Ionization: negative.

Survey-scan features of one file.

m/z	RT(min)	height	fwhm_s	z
161.045	4.01	2.3e1	4	-
492.102	4.02	5.7e1	4	-
494.105	4.02	1.4e1	3	-
551.181	4.03	4.3e1	4	-
153.091	4.03	2.6e1	3	-
115.922	4.03	9.1e0	9	-
352.105	4.03	6.2e1	3	-
193.051	4.03	5.1e1	2	-
195.064	4.04	2.7e1	5	-
975.369	4.05	6.0e1	3	-
991.357	4.05	3.1e1	5	-
447.051	4.05	3.0e1	4	-
461.144	4.05	1.0e1	4	-
451.022	4.06	6.1e0	5	-
168.842	4.07	1.0e1	4	-
593.152	4.08	7.1e0	6	-
102.948	4.09	2.1e1	8	-
100.930	4.10	8.1e0	7	-
174.826	4.11	6.1e0	4	-
533.163	4.12	2.7e1	6	-
145.932	4.13	1.7e1	4	-
170.830	4.13	1.6e1	9	-
581.171	4.13	7.1e0	3	-
733.232	4.13	6.1e0	7	-
551.172	4.14	4.1e1	5	-
172.865	4.14	6.5e0	5	-
137.009	4.14	5.0e1	58	-
174.875	4.14	7.9e0	9	-
657.162	4.15	2.8e1	4	-
572.586	4.15	1.4e1	4	2
1394.278	4.16	2.5e1	4	-
1344.362	4.16	2.3e1	4	-
567.128	4.17	4.4e1	3	-
353.108	4.17	2.2e1	4	-
546.132	4.17	1.4e1	5	-
172.834	4.17	1.3e1	6	-
478.063	4.18	1.1e1	6	-
103.923	4.18	1.0e1	5	-
729.241	4.19	1.9e1	3	-
103.919	4.19	1.0e1	9	-
